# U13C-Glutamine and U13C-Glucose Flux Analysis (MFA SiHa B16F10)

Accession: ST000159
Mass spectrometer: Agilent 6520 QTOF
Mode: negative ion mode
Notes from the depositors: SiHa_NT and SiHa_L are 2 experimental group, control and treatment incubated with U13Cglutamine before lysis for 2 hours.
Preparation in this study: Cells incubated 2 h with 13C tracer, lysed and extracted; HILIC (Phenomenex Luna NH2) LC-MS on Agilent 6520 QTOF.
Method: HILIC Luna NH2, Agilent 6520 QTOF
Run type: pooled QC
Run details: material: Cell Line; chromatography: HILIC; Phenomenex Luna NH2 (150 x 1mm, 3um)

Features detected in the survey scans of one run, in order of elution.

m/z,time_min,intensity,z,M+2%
293.890,0.13,1.5e3,-,-
291.098,0.18,1.5e3,-,-
272.099,0.23,1.2e3,-,-
261.059,0.26,1.2e3,-,-
195.905,0.29,1.2e3,-,-
465.165,0.31,1.4e3,-,-
210.924,0.34,2.7e3,-,-
325.032,0.36,2.0e3,-,-
318.889,0.39,1.3e3,-,-
367.245,0.41,1.2e3,-,-
234.923,0.43,1.3e3,-,-
293.893,0.44,1.3e3,-,-
290.063,0.51,1.2e3,-,-
272.103,0.53,1.3e3,-,-
195.909,0.53,1.3e3,-,-
259.921,0.54,1.5e3,-,-
176.895,0.59,2.0e3,-,-
191.020,0.59,1.3e3,-,-
195.905,0.61,1.8e3,-,-
192.907,0.63,1.4e3,-,-
272.883,0.68,2.2e3,-,-
235.181,0.68,1.2e3,-,-
370.870,0.69,1.6e3,-,-
209.068,0.71,1.4e3,-,-
210.927,0.73,2.1e3,-,-
345.016,0.73,1.2e3,-,-
312.907,0.76,1.6e3,-,-
261.057,0.76,1.5e3,-,-
345.011,0.78,1.2e3,1,-
120.037,0.79,1.5e3,-,-
327.027,0.79,1.2e3,-,-
272.102,0.88,1.5e3,-,-
293.891,0.89,1.5e3,-,-
233.049,0.91,1.7e3,-,-
318.888,0.93,1.5e3,-,-
210.925,0.94,2.2e3,-,-
370.867,0.94,1.5e3,-,-
334.144,0.96,1.4e3,-,-
312.986,0.99,1.7e3,-,-
270.883,1.03,1.5e3,-,-
318.151,1.03,1.2e3,-,-
192.905,1.04,1.2e3,-,-
599.232,1.06,1.7e3,-,-
325.031,1.09,2.1e3,-,-
192.071,1.09,1.4e3,-,-
233.048,1.11,1.9e3,-,-
297.028,1.11,1.7e3,-,-
290.063,1.11,1.4e3,-,-
310.902,1.16,2.8e3,-,-
409.241,1.16,1.6e3,-,-
465.162,1.18,1.8e3,-,-
233.045,1.19,1.8e3,-,-
196.995,1.19,1.2e3,-,-
352.858,1.21,1.8e3,-,-
330.917,1.21,1.5e3,-,-
254.906,1.23,1.3e3,-,-
330.993,1.24,1.4e3,-,-
259.924,1.26,1.4e3,-,-
286.103,1.26,1.3e3,-,-
326.032,1.28,1.5e3,-,-
465.157,1.31,1.5e3,-,-
380.906,1.41,2.3e3,-,-
291.100,1.41,1.6e3,-,-
370.867,1.41,1.5e3,-,-
176.927,1.43,1.2e3,-,-
332.270,1.46,1.3e3,-,-
272.102,1.51,1.7e3,-,-
210.924,1.54,2.3e3,-,-
294.888,1.56,1.2e3,-,-
286.100,1.56,1.2e3,-,-
192.905,1.58,1.6e3,-,-
312.906,1.59,2.0e3,-,-
286.104,1.63,1.5e3,-,-
194.907,1.64,4.0e3,-,-
293.890,1.64,1.4e3,-,-
442.136,1.68,1.2e3,-,-
175.163,1.68,1.2e3,-,-
210.921,1.69,2.0e3,-,-
297.028,1.73,1.8e3,-,-
443.129,1.74,1.5e3,1,-
367.243,1.78,1.5e3,-,-
272.100,1.78,1.2e3,-,-
261.057,1.79,1.7e3,-,-
209.069,1.79,1.5e3,-,-
249.033,1.81,3.4e3,-,-
325.029,1.83,3.1e3,-,-
272.883,1.84,1.5e3,-,-
290.062,1.84,1.3e3,-,-
233.047,1.86,2.3e3,-,-
141.018,1.88,2.3e3,-,-
288.069,1.88,2.1e3,-,-
339.036,1.89,1.8e3,-,-
448.262,1.89,1.6e3,-,-
306.075,1.89,1.5e3,-,-
347.100,1.89,1.4e3,-,-
202.054,1.89,1.4e3,-,-
196.996,1.89,1.2e3,-,-
325.025,1.91,4.2e3,-,-
285.050,1.91,2.9e3,-,-
274.055,1.91,2.4e3,-,-
304.065,1.91,1.7e3,-,-
353.145,1.91,1.6e3,-,-
277.123,1.91,1.5e3,-,-
286.913,1.93,4.3e3,-,-
345.090,1.93,2.8e3,-,-
254.960,1.93,1.4e3,-,-
331.104,1.93,1.2e3,-,-
263.010,1.94,2.6e3,-,-
334.145,1.94,2.1e3,-,-
327.021,1.94,1.8e3,-,-
261.130,1.94,1.6e3,-,-
461.282,1.94,1.6e3,-,-
270.888,1.94,1.4e3,-,-
519.322,1.94,1.3e3,-,-
138.938,1.94,1.2e3,-,-
248.975,1.96,2.4e3,-,-
318.150,1.96,1.9e3,-,-
389.120,1.96,1.2e3,-,-
288.910,1.98,2.2e3,-,-
234.925,1.98,2.1e3,-,-
191.021,1.98,1.7e3,-,-
214.914,1.98,1.4e3,-,-
248.045,1.98,1.3e3,-,-
249.041,1.99,3.5e3,-,-
235.114,1.99,1.3e3,-,-
364.891,1.99,1.2e3,-,-
210.927,2.01,3.1e3,-,-
475.303,2.01,1.5e3,-,-
195.036,2.01,1.3e3,-,-
193.057,2.03,3.8e3,-,-
192.070,2.03,2.5e3,-,-
432.261,2.03,2.2e3,-,-
405.161,2.03,2.0e3,-,-
409.225,2.03,1.3e3,-,-
557.328,2.03,1.2e3,-,-
432.266,2.04,2.0e3,-,-
433.270,2.04,1.3e3,-,-
250.073,2.04,1.2e3,-,-
289.072,2.06,2.1e3,-,-
194.937,2.08,3.3e3,-,-
489.288,2.08,1.6e3,-,-
416.275,2.09,2.1e3,-,-
319.148,2.09,1.2e3,-,-
263.103,2.11,1.8e3,-,-
447.245,2.11,1.6e3,-,-
361.190,2.13,2.0e3,-,-
174.060,2.14,2.7e3,-,-
261.128,2.14,1.5e3,-,-
519.325,2.14,1.3e3,-,-
435.256,2.14,1.3e3,-,-
584.353,2.14,1.2e3,-,-
246.942,2.16,1.5e3,-,-
556.329,2.18,4.1e3,1,18
391.282,2.19,3.2e3,-,-
461.289,2.19,1.7e3,-,-
695.316,2.19,1.7e3,-,-
431.223,2.19,1.2e3,-,-
343.172,2.21,3.9e3,-,-
243.180,2.21,2.0e3,-,-
583.360,2.21,1.5e3,-,-
465.180,2.21,1.3e3,-,-
450.334,2.21,1.2e3,-,-
449.178,2.21,1.2e3,-,-
421.149,2.23,1.9e3,1,53
385.171,2.23,1.9e3,-,-
265.113,2.23,1.6e3,-,-
404.234,2.23,1.3e3,-,-
348.277,2.23,1.2e3,-,-
168.964,2.24,2.8e3,-,-
350.307,2.24,1.9e3,-,-
435.250,2.24,1.7e3,-,-
289.074,2.26,2.1e3,-,-
186.115,2.26,1.3e3,-,-
279.123,2.26,1.2e3,-,-
428.336,2.28,2.5e3,-,-
413.202,2.28,2.4e3,-,-
346.260,2.28,1.8e3,-,-
583.367,2.28,1.6e3,-,-
199.093,2.28,1.4e3,-,-
401.320,2.28,1.3e3,-,-
607.377,2.28,1.2e3,-,-
435.352,2.28,1.2e3,-,-
409.236,2.29,2.0e3,-,-
447.279,2.29,1.5e3,-,-
415.313,2.31,2.3e3,-,-
417.322,2.31,1.8e3,-,-
390.312,2.31,1.4e3,-,-
220.057,2.31,1.3e3,-,-
344.173,2.31,1.3e3,-,-
315.288,2.31,1.2e3,-,-
152.932,2.33,1.5e3,-,-
281.107,2.33,1.2e3,-,-
449.345,2.34,4.1e3,1,-
123.012,2.34,2.0e3,-,-
219.176,2.36,3.4e3,-,-
392.300,2.36,2.1e3,-,-
177.043,2.36,1.3e3,-,-
152.929,2.36,1.2e3,-,-
156.945,2.38,2.0e3,-,-
345.282,2.38,1.4e3,-,-
